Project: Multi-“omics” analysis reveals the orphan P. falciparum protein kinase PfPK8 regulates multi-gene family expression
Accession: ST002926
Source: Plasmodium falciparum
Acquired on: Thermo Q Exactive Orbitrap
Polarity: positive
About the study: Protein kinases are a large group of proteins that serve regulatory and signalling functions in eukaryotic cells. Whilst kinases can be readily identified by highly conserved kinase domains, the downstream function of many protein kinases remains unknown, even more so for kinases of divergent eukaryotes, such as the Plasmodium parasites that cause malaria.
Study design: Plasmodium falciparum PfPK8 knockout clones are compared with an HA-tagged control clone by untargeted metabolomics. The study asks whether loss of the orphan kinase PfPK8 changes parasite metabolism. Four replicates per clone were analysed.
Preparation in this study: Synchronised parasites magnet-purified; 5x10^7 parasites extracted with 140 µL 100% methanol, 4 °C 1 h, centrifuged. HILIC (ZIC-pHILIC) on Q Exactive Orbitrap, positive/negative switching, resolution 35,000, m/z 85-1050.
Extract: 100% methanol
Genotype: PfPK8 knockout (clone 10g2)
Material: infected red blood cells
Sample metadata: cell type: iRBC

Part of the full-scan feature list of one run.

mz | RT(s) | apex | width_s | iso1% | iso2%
606.553 | 399 | 3.7e5 | 66 | 53 | -
879.815 | 399 | 3.7e5 | 19 | - | -
814.558 | 399 | 2.7e5 | 68 | - | -
836.543 | 399 | 2.0e5 | 17 | - | -
880.590 | 400 | 4.0e5 | 60 | - | -
885.773 | 400 | 2.1e5 | 4 | - | -
251.164 | 401 | 2.4e5 | 8 | - | -
793.560 | 401 | 2.2e5 | 28 | - | -
946.783 | 401 | 1.9e5 | 29 | - | -
206.138 | 401 | 1.8e5 | 25 | - | -
787.544 | 402 | 2.0e5 | 14 | - | -
837.544 | 402 | 1.2e5 | 10 | - | -
611.543 | 403 | 2.1e5 | 6 | - | -
854.575 | 404 | 3.9e5 | 60 | - | -
922.783 | 405 | 6.2e5 | 77 | - | -
185.128 | 405 | 2.3e5 | 6 | - | -
86.066 | 406 | 3.3e5 | 22 | - | -
886.783 | 406 | 2.5e5 | 37 | - | -
87.175 | 406 | 2.4e5 | 11 | - | -
130.966 | 406 | 2.3e5 | 10 | - | -
835.757 | 407 | 2.1e5 | 9 | - | -
90.633 | 408 | 3.0e5 | 16 | - | -
90.520 | 408 | 2.2e5 | 8 | - | -
87.511 | 409 | 2.9e5 | 19 | - | -
288.289 | 409 | 2.4e5 | 21 | - | -
908.256 | 410 | 1.4e5 | 9 | - | -
903.819 | 411 | 5.8e5 | 75 | - | -
926.814 | 411 | 4.3e5 | 39 | - | -
660.557 | 411 | 2.0e5 | 6 | - | -
776.549 | 411 | 1.7e5 | 22 | - | -
87.847 | 412 | 2.1e5 | 6 | - | -
869.741 | 412 | 1.7e5 | 10 | - | -
760.769 | 413 | 2.5e5 | 14 | - | -
739.510 | 413 | 2.2e5 | 12 | - | -
881.594 | 413 | 2.1e5 | 19 | - | -
921.773 | 414 | 2.8e5 | 7 | - | -
239.149 | 414 | 1.9e5 | 8 | - | -
341.305 | 414 | 1.7e5 | 8 | - | -
850.784 | 415 | 1.3e6 | 95 | 52 | -
899.789 | 415 | 1.0e6 | 74 | - | -
902.815 | 415 | 1.0e6 | 93 | - | -
870.753 | 415 | 9.6e5 | 75 | - | -
822.753 | 415 | 7.9e5 | 68 | 52 | 13
897.772 | 415 | 7.4e5 | 67 | - | -
144.138 | 415 | 4.8e5 | 30 | - | -
223.096 | 415 | 4.5e5 | 81 | - | -
836.769 | 415 | 4.2e5 | 40 | 48 | -
378.212 | 415 | 4.1e5 | 8 | - | -
90.633 | 415 | 3.6e5 | 8 | - | -
788.772 | 415 | 3.3e5 | 14 | - | -
864.798 | 415 | 3.1e5 | 22 | - | -
216.179 | 415 | 2.8e5 | 9 | - | -
376.342 | 415 | 2.6e5 | 7 | - | -
760.703 | 415 | 2.4e5 | 9 | - | -
90.744 | 415 | 2.3e5 | 8 | - | -
982.278 | 415 | 1.9e5 | 5 | - | -
336.201 | 415 | 1.9e5 | 11 | - | -
87.847 | 415 | 1.8e5 | 5 | - | -
256.176 | 415 | 1.5e5 | 10 | - | -
213.159 | 415 | 1.4e5 | 8 | - | -
904.828 | 416 | 5.9e5 | 32 | - | -
90.409 | 416 | 4.3e5 | 21 | - | -
693.525 | 416 | 3.0e5 | 49 | - | -
318.191 | 416 | 2.9e5 | 53 | - | -
890.815 | 416 | 2.5e5 | 9 | - | -
90.520 | 416 | 2.4e5 | 10 | - | -
86.066 | 416 | 2.3e5 | 14 | - | -
213.098 | 416 | 2.2e5 | 8 | - | -
836.542 | 416 | 2.2e5 | 27 | - | -
250.188 | 416 | 2.1e5 | 10 | - | -
884.769 | 416 | 2.0e5 | 7 | - | -
679.512 | 416 | 1.7e5 | 16 | - | -
875.788 | 417 | 1.2e6 | 83 | - | -
177.127 | 417 | 4.5e5 | 41 | - | -
130.966 | 417 | 3.2e5 | 5 | - | -
838.556 | 417 | 2.7e5 | 32 | - | -
834.752 | 417 | 2.5e5 | 9 | - | -
950.813 | 417 | 2.5e5 | 10 | - | -
348.311 | 417 | 1.9e5 | 7 | - | -
787.526 | 418 | 1.7e5 | 26 | - | -
274.274 | 419 | 8.1e5 | 26 | 21 | -
812.550 | 419 | 5.9e5 | 36 | - | -
87.839 | 419 | 1.6e5 | 34 | - | -
887.787 | 420 | 2.0e5 | 8 | - | -
753.561 | 421 | 1.3e5 | 21 | - | -
813.551 | 422 | 3.3e5 | 59 | - | -
905.834 | 422 | 2.5e5 | 27 | - | -
101.071 | 422 | 1.7e5 | 6 | - | -
87.400 | 423 | 2.9e5 | 21 | - | -
171.113 | 423 | 2.7e5 | 29 | - | -
948.799 | 423 | 2.2e5 | 4 | - | -
1004.788 | 423 | 1.9e5 | 22 | - | -
946.783 | 423 | 1.6e5 | 9 | - | -
839.561 | 423 | 1.5e5 | 27 | 51 | -
1058.291 | 423 | 1.3e5 | 14 | - | -
161.096 | 424 | 3.1e5 | 15 | - | -
920.767 | 424 | 2.5e5 | 26 | - | -
87.511 | 424 | 1.5e5 | 9 | - | -
97.422 | 424 | 1.3e5 | 44 | - | -
844.737 | 425 | 6.6e5 | 79 | - | -
90.744 | 425 | 2.3e5 | 10 | - | -
90.521 | 425 | 2.2e5 | 9 | - | -
355.064 | 425 | 1.5e5 | 9 | - | -
865.580 | 426 | 3.4e5 | 59 | - | -
86.066 | 426 | 1.5e5 | 11 | - | -
794.721 | 426 | 1.5e5 | 26 | - | -
1033.822 | 427 | 1.2e5 | 10 | - | -
763.532 | 428 | 2.4e5 | 26 | - | -
87.839 | 428 | 1.6e5 | 4 | - | -
211.133 | 428 | 1.2e5 | 11 | - | -
130.159 | 429 | 1.2e6 | 54 | 10 | -
837.547 | 429 | 1.8e5 | 32 | - | -
788.773 | 429 | 1.6e5 | 12 | - | -
865.802 | 429 | 1.6e5 | 11 | - | -
1031.808 | 429 | 1.4e5 | 11 | - | -
835.757 | 429 | 1.3e5 | 10 | - | -
678.506 | 430 | 2.2e5 | 8 | - | -
336.201 | 430 | 1.8e5 | 15 | - | -
187.126 | 430 | 1.5e5 | 33 | - | -
1032.817 | 432 | 1.8e5 | 13 | - | -
889.802 | 432 | 1.6e5 | 11 | - | -
87.518 | 432 | 1.5e5 | 9 | - | -
611.544 | 432 | 1.3e5 | 24 | - | -
855.577 | 433 | 2.3e5 | 17 | - | -
884.611 | 433 | 2.3e5 | 31 | - | -
114.091 | 433 | 1.8e5 | 8 | - | -
204.123 | 434 | 2.7e5 | 30 | - | -
793.564 | 434 | 1.3e5 | 16 | - | -
196.105 | 434 | 1.2e5 | 9 | - | -
891.816 | 434 | 1.2e5 | 6 | - | -
195.123 | 435 | 6.3e5 | 28 | 9 | -
866.584 | 435 | 2.2e5 | 9 | - | -
453.344 | 435 | 1.9e5 | 7 | - | -
212.149 | 435 | 1.5e5 | 6 | - | -
288.181 | 435 | 1.4e5 | 9 | - | -
316.176 | 435 | 1.4e5 | 18 | - | -
824.762 | 435 | 1.3e5 | 10 | - | -
181.122 | 435 | 1.2e5 | 7 | - | -
166.050 | 436 | 1.5e5 | 30 | - | -
134.081 | 436 | 1.4e5 | 8 | - | -
322.186 | 436 | 1.2e5 | 8 | - | -
200.201 | 437 | 3.0e5 | 32 | - | -
87.840 | 437 | 1.6e5 | 11 | - | -
951.819 | 437 | 1.2e5 | 9 | - | -
762.532 | 438 | 4.4e5 | 54 | - | -
251.164 | 438 | 1.8e5 | 8 | - | -
227.128 | 438 | 1.7e5 | 6 | - | -
116.070 | 438 | 1.7e5 | 14 | - | -
355.063 | 438 | 1.3e5 | 9 | - | -
130.086 | 438 | 1.2e5 | 7 | - | -
530.282 | 438 | 1.2e5 | 18 | - | -
604.539 | 438 | 1.1e5 | 31 | - | -
265.180 | 439 | 1.4e5 | 21 | - | -
784.516 | 439 | 1.3e5 | 32 | - | -
868.592 | 439 | 1.1e5 | 7 | - | -
168.123 | 440 | 2.1e5 | 14 | - | -
694.528 | 441 | 1.3e5 | 10 | - | -
90.185 | 441 | 1.2e5 | 10 | - | -
248.149 | 444 | 2.4e5 | 31 | - | -
87.400 | 445 | 1.6e5 | 12 | - | -
239.127 | 445 | 1.4e5 | 10 | - | -
139.075 | 446 | 1.6e5 | 22 | - | -
156.174 | 447 | 1.4e5 | 8 | - | -
819.719 | 448 | 1.2e5 | 9 | - | -
87.630 | 448 | 1.2e5 | 9 | - | -
830.718 | 449 | 2.3e5 | 30 | - | -
837.684 | 449 | 1.4e5 | 17 | - | -
843.729 | 450 | 7.6e5 | 52 | - | -
403.271 | 450 | 1.2e5 | 17 | - | -
828.703 | 452 | 2.4e5 | 27 | - | -
101.071 | 452 | 1.6e5 | 27 | - | -
90.185 | 452 | 1.5e5 | 11 | - | -
276.196 | 453 | 2.1e5 | 39 | - | -
171.101 | 454 | 3.0e5 | 43 | - | -
813.847 | 454 | 2.1e5 | 15 | - | -
97.065 | 454 | 1.2e5 | 10 | - | -
195.065 | 455 | 5.2e5 | 14 | - | -
829.715 | 455 | 4.7e5 | 35 | - | -
188.128 | 455 | 2.2e5 | 16 | - | -
141.091 | 455 | 1.6e5 | 5 | - | -
115.075 | 455 | 1.5e5 | 8 | - | -
376.233 | 455 | 1.3e5 | 5 | - | -
257.138 | 455 | 1.2e5 | 7 | - | -
185.117 | 455 | 1.2e5 | 10 | - | -
419.315 | 455 | 1.2e5 | 7 | - | -
797.653 | 455 | 1.1e5 | 16 | - | -
149.023 | 456 | 1.2e6 | 21 | - | -
90.409 | 456 | 1.0e6 | 33 | - | -
841.715 | 456 | 9.7e5 | 47 | 61 | -
90.521 | 456 | 5.1e5 | 33 | - | -
90.745 | 456 | 3.5e5 | 38 | - | -
839.699 | 456 | 3.4e5 | 37 | 72 | -
437.410 | 456 | 3.0e5 | 13 | - | -
773.652 | 456 | 2.3e5 | 20 | 44 | -
577.519 | 456 | 2.1e5 | 10 | - | -
348.202 | 456 | 1.8e5 | 15 | - | -
369.384 | 456 | 1.6e5 | 5 | - | -
771.637 | 456 | 1.6e5 | 6 | - | -
170.154 | 456 | 1.5e5 | 5 | - | -
87.630 | 456 | 1.4e5 | 10 | - | -
